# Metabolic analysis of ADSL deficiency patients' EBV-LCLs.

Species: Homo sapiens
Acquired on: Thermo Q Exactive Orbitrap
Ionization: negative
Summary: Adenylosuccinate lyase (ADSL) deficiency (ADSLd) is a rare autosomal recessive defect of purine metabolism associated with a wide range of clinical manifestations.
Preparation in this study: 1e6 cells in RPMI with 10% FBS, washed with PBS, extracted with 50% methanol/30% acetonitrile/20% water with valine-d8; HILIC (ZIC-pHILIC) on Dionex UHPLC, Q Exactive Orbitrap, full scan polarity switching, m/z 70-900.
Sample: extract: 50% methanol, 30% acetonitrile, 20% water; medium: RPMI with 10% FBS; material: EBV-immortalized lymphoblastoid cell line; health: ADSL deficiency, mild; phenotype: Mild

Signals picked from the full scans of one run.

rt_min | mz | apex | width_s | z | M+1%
9.55 | 186.077 | 6.5e4 | 49 | - | -
9.55 | 306.013 | 6.2e4 | 10 | - | -
9.55 | 351.142 | 6.0e4 | 10 | - | -
9.55 | 363.962 | 5.5e4 | 5 | - | -
9.55 | 297.135 | 5.5e4 | 43 | - | -
9.55 | 112.999 | 4.9e4 | 49 | - | -
9.57 | 215.029 | 1.3e5 | 11 | - | -
9.57 | 245.126 | 1.2e5 | 13 | - | -
9.57 | 130.065 | 6.7e4 | 13 | - | -
9.57 | 305.016 | 6.7e4 | 14 | - | -
9.57 | 117.929 | 6.1e4 | 16 | - | -
9.57 | 257.997 | 6.0e4 | 10 | - | -
9.57 | 219.088 | 5.4e4 | 30 | - | -
9.57 | 94.990 | 5.4e4 | 56 | - | -
9.57 | 281.140 | 5.0e4 | 27 | - | -
9.59 | 174.955 | 3.5e5 | 40 | - | -
9.59 | 125.900 | 3.4e5 | 57 | - | -
9.59 | 124.040 | 1.2e5 | 54 | - | -
9.59 | 463.194 | 7.6e4 | 11 | - | -
9.59 | 411.090 | 7.2e4 | 39 | - | -
9.59 | 251.148 | 6.9e4 | 77 | - | -
9.59 | 269.103 | 6.6e4 | 53 | - | -
9.59 | 241.081 | 6.4e4 | 9 | - | -
9.59 | 231.099 | 6.0e4 | 18 | - | -
9.59 | 299.114 | 5.5e4 | 37 | - | -
9.59 | 269.249 | 5.0e4 | 14 | - | -
9.59 | 156.030 | 4.7e4 | 52 | - | -
9.62 | 96.977 | 4.1e5 | 123 | - | -
9.62 | 162.960 | 4.1e5 | 40 | - | -
9.62 | 184.968 | 2.3e5 | 47 | - | -
9.62 | 199.007 | 1.2e5 | 48 | - | -
9.62 | 181.072 | 1.1e5 | 40 | - | -
9.62 | 215.093 | 1.1e5 | 77 | - | -
9.62 | 262.145 | 9.9e4 | 44 | - | -
9.62 | 250.037 | 9.1e4 | 42 | - | -
9.62 | 283.103 | 8.8e4 | 10 | - | -
9.62 | 140.986 | 8.1e4 | 49 | - | -
9.62 | 108.046 | 6.2e4 | 44 | - | -
9.62 | 209.067 | 5.9e4 | 49 | - | -
9.62 | 269.140 | 5.6e4 | 44 | - | -
9.62 | 444.199 | 5.2e4 | 23 | - | -
9.62 | 202.072 | 4.9e4 | 50 | - | -
9.62 | 275.054 | 4.9e4 | 14 | - | -
9.62 | 307.103 | 4.8e4 | 6 | - | -
9.62 | 313.130 | 4.8e4 | 28 | - | -
9.64 | 76.970 | 4.5e5 | 52 | - | -
9.64 | 235.954 | 2.4e5 | 45 | - | -
9.64 | 201.077 | 1.4e5 | 103 | - | -
9.64 | 239.077 | 9.1e4 | 21 | - | -
9.64 | 155.947 | 7.7e4 | 38 | - | -
9.64 | 283.078 | 7.1e4 | 39 | - | -
9.64 | 190.016 | 6.8e4 | 42 | - | -
9.64 | 222.915 | 6.0e4 | 28 | - | -
9.64 | 172.062 | 5.8e4 | 47 | - | -
9.64 | 210.932 | 5.8e4 | 29 | - | -
9.64 | 271.119 | 5.7e4 | 49 | - | -
9.64 | 197.093 | 5.2e4 | 28 | - | -
9.64 | 115.921 | 5.1e4 | 10 | - | -
9.64 | 223.109 | 5.1e4 | 37 | - | -
9.66 | 154.947 | 6.7e5 | 39 | - | -
9.66 | 173.957 | 5.2e5 | 39 | - | -
9.66 | 262.006 | 2.8e5 | 13 | - | -
9.66 | 162.077 | 1.8e5 | 13 | - | -
9.66 | 122.968 | 1.5e5 | 50 | - | -
9.66 | 149.046 | 1.0e5 | 27 | - | -
9.66 | 312.012 | 6.6e4 | 33 | - | -
9.66 | 229.083 | 6.0e4 | 29 | - | -
9.66 | 171.031 | 5.7e4 | 40 | - | -
9.66 | 227.129 | 5.5e4 | 47 | - | -
9.68 | 232.925 | 6.2e5 | 40 | - | -
9.68 | 73.030 | 4.7e5 | 42 | - | -
9.68 | 228.932 | 2.9e5 | 35 | - | -
9.68 | 152.044 | 2.8e5 | 14 | - | -
9.68 | 206.047 | 1.6e5 | 48 | - | -
9.68 | 176.044 | 1.6e5 | 23 | - | -
9.68 | 302.073 | 1.4e5 | 16 | - | -
9.68 | 192.037 | 1.4e5 | 13 | - | -
9.68 | 219.187 | 1.1e5 | 52 | - | -
9.68 | 288.121 | 1.1e5 | 11 | - | -
9.68 | 208.935 | 1.0e5 | 37 | - | -
9.68 | 94.984 | 9.3e4 | 33 | - | -
9.68 | 120.046 | 7.4e4 | 57 | - | -
9.68 | 220.083 | 6.5e4 | 49 | - | -
9.68 | 207.087 | 6.4e4 | 57 | - | -
9.68 | 298.001 | 6.0e4 | 10 | - | -
9.68 | 141.019 | 5.1e4 | 48 | - | -
9.68 | 154.051 | 4.7e4 | 43 | - | -
9.70 | 258.009 | 1.5e5 | 11 | - | -
9.70 | 146.966 | 1.3e5 | 38 | - | -
9.70 | 334.897 | 1.0e5 | 27 | - | -
9.70 | 239.040 | 8.4e4 | 18 | - | -
9.70 | 112.052 | 8.4e4 | 47 | - | -
9.70 | 190.072 | 6.3e4 | 18 | - | -
9.70 | 394.147 | 5.0e4 | 9 | - | -
9.70 | 290.029 | 4.7e4 | 32 | - | -
9.72 | 328.028 | 1.1e5 | 25 | - | -
9.72 | 158.082 | 8.7e4 | 83 | - | -
9.72 | 214.045 | 6.2e4 | 9 | - | -
9.72 | 321.002 | 5.3e4 | 16 | - | -
9.72 | 302.102 | 4.9e4 | 11 | - | -
